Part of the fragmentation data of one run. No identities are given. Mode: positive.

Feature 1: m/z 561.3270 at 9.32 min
561.3246	100
559.5121	22
559.3818	82
335.3317	9
327.3402	27
310.3089	60
309.3254	24
282.2790	88
124.0867	21
90.9766	11

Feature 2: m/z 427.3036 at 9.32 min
427.3033	100
409.0116	5
380.3143	4
324.3239	11
313.2378	4
312.3299	6
252.1894	5
179.0699	4
162.9056	4
149.1283	5

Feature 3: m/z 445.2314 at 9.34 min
443.3341	100
443.2929	79
399.2509	22
389.2722	16
325.2810	11
233.1670	15
213.0825	10
177.0381	14
164.9132	10
137.0567	13

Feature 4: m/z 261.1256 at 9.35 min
261.1291	100
259.1031	5
207.1359	7
197.8999	10
146.0587	6

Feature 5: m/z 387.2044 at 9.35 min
387.2004	100
385.2927	29
385.2490	30
342.1953	8
323.0828	7
295.1810	9
283.1569	11
222.1715	9
221.0208	7
181.1030	8

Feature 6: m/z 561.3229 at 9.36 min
561.3301	62
559.5211	33
559.3815	100
559.3189	11
515.3131	17
327.3347	9
310.3124	72
299.3165	15
282.2800	53
190.8979	9

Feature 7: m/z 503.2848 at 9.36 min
503.2845	100
501.3736	24
470.3585	6
457.2852	9
311.3035	6
264.0266	7
190.8941	6
142.9360	7
121.0268	6
101.0705	7

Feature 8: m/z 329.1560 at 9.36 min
329.1569	100
327.2076	15
310.3152	8
283.1408	7
277.0319	8
177.1098	8
163.0955	7
149.1307	7
98.9830	7
95.0864	11

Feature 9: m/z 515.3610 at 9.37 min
515.3583	100
513.3084	6
512.4965	8
509.2326	5
495.4348	6
495.3903	6
474.0074	7
278.8940	6
180.8711	5
83.0863	5

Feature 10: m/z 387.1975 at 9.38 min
387.1994	100
385.2884	57
385.2538	39
385.0078	8
339.3463	8
305.1591	7
225.0425	8
182.8994	9
137.1307	11
83.0883	6

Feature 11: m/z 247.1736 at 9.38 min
225.1028	4
206.1363	5
165.1121	24
149.0216	8
148.0848	4
125.0892	23
124.0866	100
95.0859	6
80.9494	4

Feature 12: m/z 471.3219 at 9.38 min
471.3279	100
469.2533	8
468.5580	7
425.3028	8
283.2999	7
258.9138	6
164.9458	8
107.9682	7
105.0358	6
87.0438	7

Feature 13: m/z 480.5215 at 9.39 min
480.5145	100
434.0325	9
351.1960	8
256.2646	8
254.0435	13
229.2335	9
228.2317	12
227.2045	7
98.9832	11
87.0448	8

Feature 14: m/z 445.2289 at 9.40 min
443.3300	100
443.2341	21
425.3096	6
400.2520	20
399.2349	26
265.1804	9
176.1366	10
149.0425	8
107.9668	11
87.0790	11

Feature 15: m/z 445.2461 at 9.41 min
445.2410	100
443.3256	44
430.0670	3
424.8109	3
400.2356	4
399.2357	12
343.9834	4
343.2340	3
223.0346	6
107.9687	4

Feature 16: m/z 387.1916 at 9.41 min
385.3485	39
385.2885	51
385.2571	100
385.1783	14
341.1911	19
339.3376	15
321.0453	16
220.8728	25
167.0915	14
156.0841	17

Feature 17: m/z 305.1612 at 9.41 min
303.3052	54
303.1759	56
303.1006	56
249.0219	69
212.2461	100
191.0467	64
186.0556	62
142.9387	67
87.0448	67
82.9436	67

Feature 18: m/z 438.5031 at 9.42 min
438.5016	100
371.1768	5
271.2533	5
244.2404	6
239.1455	7
203.1262	8
118.9978	5
98.9846	50
87.0468	8
86.1025	5

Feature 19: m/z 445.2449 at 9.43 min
443.3361	100
443.0609	17
430.0863	9
429.0881	10
399.2523	11
375.2454	9
299.1579	15
227.1912	10
225.0439	14
118.0827	11

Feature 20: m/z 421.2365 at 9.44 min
421.2314	100
419.2710	8
405.3466	5
321.1424	13
315.2957	8
227.2067	5
133.0857	6
112.0378	5
87.0441	7
85.0980	5

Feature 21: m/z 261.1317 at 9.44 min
261.1311	100
208.8517	6
206.0876	7
180.0978	5
175.0615	5
138.1043	4
108.0804	7

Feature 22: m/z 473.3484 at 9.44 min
473.3428	84
471.3690	43
471.3316	100
467.3045	6
431.3478	6
329.1609	6
218.9225	8
119.0921	8
98.9839	18
82.9054	9

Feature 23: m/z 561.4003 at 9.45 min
561.3993	100
559.5187	33
559.3727	78
516.3152	10
515.3282	18
469.3439	12
310.3079	46
309.3260	27
282.2812	41
281.2977	10

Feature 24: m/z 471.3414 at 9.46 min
469.2305	97
437.1242	62
362.8867	87
341.8054	77
251.0484	56
224.1056	100
183.0687	87
107.0850	82
89.0468	90
85.0651	56

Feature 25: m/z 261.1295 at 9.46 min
261.1308	100
236.9138	3
219.0968	4

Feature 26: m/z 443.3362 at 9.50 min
443.3312	100
441.3537	10
441.2777	12
399.2332	15
358.8881	9
300.0560	8
284.8193	6
167.1242	7
132.0543	8
107.9663	15

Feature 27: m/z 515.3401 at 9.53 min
513.3827	100
512.8274	65
496.4211	58
471.7385	58
198.0154	58
196.0557	65
190.9031	100
179.0729	67
97.0506	58
85.0919	56

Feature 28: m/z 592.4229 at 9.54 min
592.4198	100
590.9214	13
590.4291	23
590.3243	17
589.8960	15
589.4333	44
589.3923	24
589.3511	29
327.3395	22
310.3113	52

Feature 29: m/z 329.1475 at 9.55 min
327.3783	100
327.2874	46
327.2514	56
312.3198	52
283.1474	46
269.0406	68
248.2429	46
237.1130	58
177.1093	46
116.9686	54

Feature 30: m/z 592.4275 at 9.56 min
592.4269	100
590.4371	21
589.5213	12
589.4311	55
589.3660	17
552.8065	12
310.3078	37
310.2338	11
297.2463	12
223.0726	15

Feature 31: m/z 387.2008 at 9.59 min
387.1967	100
385.2887	24
385.2530	38
382.2406	6
371.2216	8
341.1914	13
295.1949	11
283.1561	6
121.0832	6
95.0827	6

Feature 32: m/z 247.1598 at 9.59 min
227.0692	5
207.1008	5
206.1457	5
206.0934	10
190.1300	4
189.1162	6
165.1098	5
165.0762	7
125.0961	23
124.0874	100

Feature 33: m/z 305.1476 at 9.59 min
303.3103	87
303.1395	60
303.1059	100
299.9071	42
212.2399	81
91.0597	44
80.9503	37

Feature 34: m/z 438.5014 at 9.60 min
438.5032	100
436.3752	5
373.6818	4
322.1474	5
270.3340	4
249.1048	4
190.9069	5
170.0979	4
133.0883	4
98.9840	34

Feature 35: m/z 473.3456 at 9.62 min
473.3429	100
471.3292	94
459.2978	6
229.2139	6
225.1500	6
190.9022	7
161.1290	5
138.9097	6
128.1173	6
98.9884	5

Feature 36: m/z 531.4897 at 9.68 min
531.4858	100
529.3966	19
359.7455	7
316.2951	8
311.1855	7
251.0324	10
206.8725	7
190.9713	7
190.8983	9
121.0534	7

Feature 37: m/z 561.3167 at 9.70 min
561.3224	100
559.6580	7
559.5196	26
559.3828	76
516.3206	6
515.3243	18
310.3080	12
284.2607	7
282.2791	28
132.1008	6

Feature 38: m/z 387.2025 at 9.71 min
387.1968	100
385.2924	23
385.2560	24
368.3814	7
341.1963	13
338.3488	7
244.0898	4
243.8453	4
220.1053	4
168.0528	4

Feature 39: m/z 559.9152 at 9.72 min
559.9139	55
558.3704	91
557.3700	54
515.3118	70
495.3264	49
223.1369	49
214.1364	37
190.9015	100
175.1344	43
87.0445	51

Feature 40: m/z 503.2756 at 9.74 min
503.2799	100
501.3710	33
501.2979	4
438.1884	4
437.1856	7
363.3617	5
278.0160	4
177.1012	5
168.0714	5
135.0020	5

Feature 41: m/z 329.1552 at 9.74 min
329.1575	100
327.3843	58
283.1478	17
178.9920	11
162.9074	8
149.1341	13
125.0155	9
90.9815	21

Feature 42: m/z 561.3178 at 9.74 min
561.3249	100
559.5173	28
559.3757	55
515.3148	6
514.6226	6
326.3221	5
310.3119	12
309.2979	5
282.2822	12
239.2145	5

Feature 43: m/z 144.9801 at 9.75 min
144.9822	44
131.9624	24
121.9662	100

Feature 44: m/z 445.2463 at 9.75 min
443.3330	100
406.0372	12
400.7354	11
399.2367	32
375.1238	14
358.1990	21
341.1920	14
251.1259	11
235.0708	11
107.9650	13

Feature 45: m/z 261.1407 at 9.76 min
246.0572	94
242.0207	59
235.0864	69
220.1648	53
205.1306	91
201.1300	72
197.1545	100
165.0883	69

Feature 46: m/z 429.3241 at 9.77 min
427.3067	100
427.2101	25
402.2380	13
372.0144	8
365.3508	8
311.2913	19
303.2191	10
259.1195	9
207.0512	9
90.9757	18

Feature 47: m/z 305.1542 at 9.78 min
305.1564	100
303.1950	6
303.1474	8
303.0990	6
281.0648	6
226.0480	4
212.2327	4
158.1904	5
123.0816	5
91.0534	5

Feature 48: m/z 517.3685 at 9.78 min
517.3735	75
515.8469	6
515.3582	100
515.2727	6
514.4291	5
479.3177	5
404.0502	5
315.8094	5
190.9028	6
188.9088	5

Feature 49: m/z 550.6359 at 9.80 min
550.6303	100
548.8959	3
548.6136	5
547.4221	3
299.3557	2
298.3462	17
276.1417	3
258.1606	3
209.0750	2
190.9012	4

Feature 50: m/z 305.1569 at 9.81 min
305.1565	100
303.1925	5
303.1431	12
303.1033	4
303.0259	4
270.0968	7
257.2610	5
251.0430	4
149.1341	4
138.9016	7

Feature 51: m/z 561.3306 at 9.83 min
561.3249	100
559.5222	26
559.4841	12
559.3845	88
559.2522	9
310.3102	10
283.2571	7
282.2810	10
261.0708	8
91.9891	7

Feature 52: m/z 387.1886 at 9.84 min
385.3257	13
385.2576	100
385.1840	11
372.2297	8
341.1894	20
339.3391	8
338.3865	15
218.9927	7
190.8996	9
80.9488	11

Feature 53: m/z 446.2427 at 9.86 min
446.2405	100
444.3477	71
443.3370	44
443.2913	43
427.3218	27
399.2358	71
173.1214	32
137.0923	39
131.0554	26
107.9688	51

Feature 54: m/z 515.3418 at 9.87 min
513.4994	35
513.4319	28
513.3876	39
513.3491	37
512.5022	100
499.8091	28
496.3930	31
491.1794	28
285.0241	27
208.9153	46

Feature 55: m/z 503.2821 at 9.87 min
503.2830	100
501.3770	44
501.3419	23
501.2935	11
500.3671	8
458.2855	15
457.2798	17
411.2530	9
399.2386	6
354.9760	6

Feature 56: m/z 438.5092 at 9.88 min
438.5043	100
423.2552	8
371.1589	5
309.1334	4
253.1466	6
203.1801	5
191.9066	5
125.0902	4
116.0761	6
98.9853	8

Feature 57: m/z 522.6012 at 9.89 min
522.5977	100
520.4280	7
519.3289	8
491.4922	10
381.0133	7
331.1908	8
270.3139	13
162.9062	9
133.0969	11
90.9767	7

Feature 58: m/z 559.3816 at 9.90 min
559.3787	100
557.4014	10
557.3788	10
556.4312	15
556.3642	12
515.3201	36
408.3277	11
352.9041	10
303.1895	9
133.0873	11

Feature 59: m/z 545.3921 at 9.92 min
543.4255	76
543.3339	85
542.3726	100
503.9312	61
493.9987	61
221.2256	63
207.0566	78
133.9773	59
120.9548	61
97.0988	74

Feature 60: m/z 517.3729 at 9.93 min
517.3668	68
515.3555	100
469.3482	5
469.3020	6
437.2266	5
279.1898	5
262.1219	5
192.9018	5
190.9000	9
182.9278	5

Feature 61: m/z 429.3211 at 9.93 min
429.3169	100
427.3035	71
427.2464	25
427.1133	7
405.0450	7
386.9856	7
364.8375	8
336.1715	10
261.0262	7
174.9901	8

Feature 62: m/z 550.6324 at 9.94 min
550.6291	100
548.5960	2
548.3970	4
547.3779	4
533.3890	3
385.1757	3
298.3456	6
216.9213	4
184.8885	3
87.0434	4

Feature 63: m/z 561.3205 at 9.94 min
561.3253	100
559.5137	30
559.3801	82
515.3151	20
457.2794	8
437.2060	7
431.0586	6
310.3107	22
160.1278	8
90.9755	8

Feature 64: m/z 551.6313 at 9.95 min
551.6320	100
549.4354	4
520.1823	6
509.0173	6
460.2035	5
436.9862	5
299.2994	4
298.3429	14
296.3302	6
255.2329	4

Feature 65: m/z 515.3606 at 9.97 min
515.3552	100
513.4075	14
512.4838	8
496.8371	8
411.2809	10
257.2640	10
256.2653	7
239.2430	7
95.0436	6
82.9470	7

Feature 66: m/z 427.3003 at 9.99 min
427.3038	100
425.3623	7
423.2756	6
404.9931	9
361.2352	7
324.3211	8
316.1233	8
226.8695	6
90.9767	36
90.9581	7

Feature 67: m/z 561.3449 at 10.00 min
559.5104	24
559.3817	100
558.4245	8
515.3170	13
498.3986	7
469.3113	8
395.1704	7
310.3091	9
305.1707	7
90.9757	8

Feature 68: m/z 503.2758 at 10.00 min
503.2829	100
501.3798	51
501.3420	10
501.3091	7
501.1749	4
417.0629	4
361.2352	5
289.1652	7
237.0506	5
80.9495	5

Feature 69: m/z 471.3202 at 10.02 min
469.2443	100
431.9957	73
412.2259	73
401.0640	55
377.3264	57
341.2444	64
260.9768	68
216.9240	61
105.0709	55
82.9456	61

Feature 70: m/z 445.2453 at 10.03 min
445.2417	100
443.3253	20
404.9936	3
400.2397	5
399.2373	14
387.9906	4
341.2021	6
309.9607	4
189.1636	4
111.0853	4

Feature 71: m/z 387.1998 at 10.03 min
387.2000	100
385.2912	26
385.2571	28
385.1761	4
371.2274	6
369.3257	4
351.2292	5
341.2005	7
297.2810	5
90.9792	5

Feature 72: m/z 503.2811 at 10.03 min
503.2796	100
501.3749	47
458.2863	5
457.2811	16
437.1882	7
408.3617	5
404.9466	4
333.1494	4
313.2762	5
286.8118	6

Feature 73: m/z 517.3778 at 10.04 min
517.3708	100
515.3545	77
515.2714	4
514.3159	4
514.2910	4
456.9946	5
367.3322	5
266.3287	5
263.2076	4
95.0819	6

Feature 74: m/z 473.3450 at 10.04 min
473.3469	100
471.5069	4
471.3318	98
471.1080	5
428.2705	4
427.1168	4
412.7791	5
275.1817	5
138.9032	6
99.1185	5

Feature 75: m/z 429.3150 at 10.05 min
429.3152	100
427.3079	82
427.1471	6
427.0370	7
402.0316	10
401.3021	6
115.0757	6
113.0761	6
99.9904	6
90.9771	19

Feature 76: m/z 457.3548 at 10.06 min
457.3490	100
455.3299	18
441.3199	5
439.0110	7
411.2756	6
398.3527	5
387.2547	6
384.9611	6
353.2458	6
286.9903	5

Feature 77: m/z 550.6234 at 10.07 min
550.6295	100
548.6274	2
548.3521	3
547.3907	3
547.3364	2
481.2702	2
475.7523	2
299.3503	4
298.3432	5
232.1849	2

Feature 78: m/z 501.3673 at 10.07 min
499.3639	49
499.2664	52
457.8451	39
457.2808	99
421.2844	38
399.2461	40
333.0261	48
304.1087	38
233.0761	40
87.0455	100

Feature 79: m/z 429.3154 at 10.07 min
429.3132	90
427.3004	100
427.2138	8
332.0197	7
324.3234	7
258.9566	9
233.1535	7
226.9487	11
90.9754	14
83.0827	7

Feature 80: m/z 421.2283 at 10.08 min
421.2340	100
419.2806	13
403.2248	7
353.0503	5
322.1451	5
321.1425	15
221.0590	34
146.9832	12
83.0867	5
80.9503	5

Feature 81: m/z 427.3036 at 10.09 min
427.3045	100
425.3528	7
425.1734	6
424.4891	16
311.2995	8
276.8938	11
240.1508	9
219.0121	7
157.1096	8
90.9760	28

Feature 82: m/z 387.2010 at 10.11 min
387.1986	100
385.2940	35
385.2547	26
385.1877	6
363.9690	4
341.1938	11
327.2107	5
220.0533	5
219.1126	6
216.9208	6

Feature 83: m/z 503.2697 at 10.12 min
501.3775	100
495.8271	8
458.2809	14
457.2761	12
399.2268	11
379.3067	13
250.0033	8
218.0986	9
167.9191	7
107.0699	9

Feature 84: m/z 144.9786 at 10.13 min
144.9823	33
131.9632	22
121.9658	100
121.9321	4
114.9571	3

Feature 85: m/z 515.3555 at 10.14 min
515.3564	100
513.5029	7
513.3249	9
513.1833	5
458.9867	5
457.3344	6
446.2328	5
435.3022	6
341.8773	5
177.1088	7

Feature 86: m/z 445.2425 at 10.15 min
445.2415	100
443.3355	28
443.2982	8
442.3600	4
429.0191	5
399.1841	5
288.9895	4
281.1490	4
140.9729	5
133.1009	5

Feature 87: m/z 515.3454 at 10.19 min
513.5078	100
513.4238	72
513.3319	80
512.5056	78
512.4160	86
495.3795	62
469.3095	61
449.2245	58
309.2108	75
133.0853	75

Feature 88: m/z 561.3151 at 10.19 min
559.5174	38
559.3813	100
558.8826	7
531.9664	10
515.3146	14
310.3138	11
255.9188	7
204.9750	6
144.9482	8
87.9822	6

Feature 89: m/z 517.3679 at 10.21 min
517.3683	86
515.3534	100
515.2641	5
514.2203	4
470.3200	4
469.3166	7
300.9236	4
286.7984	4
143.0425	4
107.9653	4

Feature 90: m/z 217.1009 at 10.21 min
217.1047	100
215.1334	5
201.0777	6
151.9394	11
148.9349	6
133.9284	9
108.9811	8
106.0854	8
90.9706	7
80.9471	22

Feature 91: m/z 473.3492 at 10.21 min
473.3466	100
471.3683	42
471.3292	96
471.2323	6
339.2868	5
339.1500	4
304.9752	6
288.9927	5
261.8696	8
212.9799	4

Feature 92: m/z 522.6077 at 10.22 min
519.3701	52
519.3062	62
503.3297	55
479.3193	100
465.2846	91
451.2878	55
405.2496	48
298.3460	55
239.1482	58
178.9761	55

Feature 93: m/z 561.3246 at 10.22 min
561.3264	99
559.5181	14
559.4647	9
559.3809	100
515.3344	7
455.2869	6
394.1740	6
326.8649	6
253.2644	8
226.1184	6

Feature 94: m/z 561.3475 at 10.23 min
559.5145	22
559.3785	100
559.2762	8
515.3194	5
511.9447	4
490.1144	4
429.3125	4
296.2303	4
282.2764	7
183.0591	4

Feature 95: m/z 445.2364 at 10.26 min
445.2425	100
443.3323	47
399.2338	12
395.0129	5
341.2140	5
245.0335	5
227.1615	7
219.0749	5
216.9267	10
82.9484	6

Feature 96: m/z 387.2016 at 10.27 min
387.1998	100
385.2996	21
385.2573	39
384.9308	3
341.1912	11
297.0046	4
284.1530	4
277.0579	3
226.1134	4
80.9485	5

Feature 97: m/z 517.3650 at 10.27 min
517.3666	40
515.3530	100
515.2238	6
514.3622	4
469.3083	5
455.2446	4
270.3144	3
226.9487	4
216.9214	4

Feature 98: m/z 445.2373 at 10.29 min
445.2395	100
443.3365	60
443.2937	30
443.2576	13
399.2363	15
304.8805	10
241.0052	7
175.0659	8
107.9663	7
82.9441	6

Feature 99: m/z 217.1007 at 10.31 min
169.9554	100
157.1041	57
149.0138	57
90.9749	66
80.9494	100

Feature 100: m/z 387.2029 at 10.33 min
387.1976	100
385.2567	39
385.1710	5
371.2393	8
342.1898	6
341.1930	15
328.2498	5
219.0865	6
219.0527	5
132.9564	8

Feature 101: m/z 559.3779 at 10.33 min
559.3823	100
557.4500	6
557.3796	19
556.4583	8
556.3927	10
539.4182	8
515.3240	9
434.2070	6
235.1657	6
87.0423	7

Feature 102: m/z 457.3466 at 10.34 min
457.3528	100
455.3316	26
454.5132	12
356.8054	9
297.0233	12
291.0287	8
243.1289	8
181.1066	12
152.0849	12
107.9690	10

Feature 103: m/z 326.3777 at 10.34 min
326.3767	100
324.3372	10
323.0857	7
307.0944	7
284.9104	10
245.8778	7
235.8974	10
158.9669	59
98.9182	7
90.9760	34

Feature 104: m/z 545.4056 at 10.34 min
545.3994	100
543.3917	29
542.5417	13
480.3279	13
354.9773	9
350.8080	10
244.0556	11
161.9812	9
144.1137	10
81.0691	10

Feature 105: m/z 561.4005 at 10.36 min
561.3973	69
559.8658	6
559.5233	31
559.3766	100
559.2678	4
516.3165	5
515.3167	10
412.2781	4
342.2461	4
282.2846	5

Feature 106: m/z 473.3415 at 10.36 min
473.3438	86
471.3262	100
408.0272	6
336.9953	5
289.1452	5
285.1167	5
235.1981	5
216.9272	5
140.0686	6
89.0580	5

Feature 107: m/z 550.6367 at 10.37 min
550.6297	100
548.6099	3
548.3510	3
547.3831	4
547.3403	4
506.9886	2
482.2471	2
354.7429	2
298.3466	9
87.0437	2

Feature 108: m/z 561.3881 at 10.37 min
561.3925	56
559.5182	54
559.3801	100
559.3057	7
517.0308	5
515.3243	8
390.9819	5
309.3421	5
282.2773	9
82.9470	5

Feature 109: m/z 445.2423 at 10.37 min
445.2411	100
443.3242	26
443.3042	28
443.2417	5
399.2357	24
397.1985	4
390.2039	4
354.6755	4
289.9569	5
276.8764	4

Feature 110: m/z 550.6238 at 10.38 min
550.6291	100
548.3422	5
548.3092	7
547.4032	4
470.1782	3
321.0437	2
299.3510	3
298.3463	10
296.3244	3
101.0971	2

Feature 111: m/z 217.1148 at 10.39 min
215.1258	18
159.1182	24
157.0253	34
133.9284	32
90.9784	18
82.9466	43
80.9461	100

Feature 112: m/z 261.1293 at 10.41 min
261.1312	100
212.8789	5
203.0305	5
162.1291	6

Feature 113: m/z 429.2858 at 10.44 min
429.2837	54
427.3467	22
427.3025	100
408.2319	7
386.9885	8
384.9872	7
371.1721	6
311.2928	8
118.9699	7
115.0763	6

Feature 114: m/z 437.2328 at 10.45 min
435.2077	52
391.9777	14
368.9936	25
367.1588	18
336.3813	18
321.1406	16
269.0335	15
223.0573	21
98.9859	100
90.9811	17

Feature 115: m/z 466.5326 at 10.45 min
466.5316	100
451.3461	8
397.1613	10
353.1664	10
341.2676	9
339.1486	9
316.3018	8
143.0849	9
137.1303	8
114.1474	10

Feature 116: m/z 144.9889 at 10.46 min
131.9612	11
121.9665	100

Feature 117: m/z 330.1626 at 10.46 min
289.1720	59
286.3133	46
285.0954	54
283.1499	89
240.2701	43
231.1903	41
204.0465	41
163.1356	43
158.9682	50
91.0525	100

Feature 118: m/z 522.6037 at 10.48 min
522.5993	100
520.8235	6
520.4182	5
519.3852	6
519.3546	6
453.2009	5
298.3460	5
270.3199	7
165.1223	5
128.9932	6

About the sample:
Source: Homo sapiens
Acquired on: maXis impact HD
Preparation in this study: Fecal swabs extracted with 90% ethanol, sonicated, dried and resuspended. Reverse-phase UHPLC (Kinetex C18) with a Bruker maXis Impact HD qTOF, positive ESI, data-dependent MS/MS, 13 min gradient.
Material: stool (fecal swab)
Method: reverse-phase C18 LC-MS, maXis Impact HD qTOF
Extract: 90% ethanol-water
Title: American Gut Phase 1 - Metabolomics
Tags: human, stool, fecal, metabolome
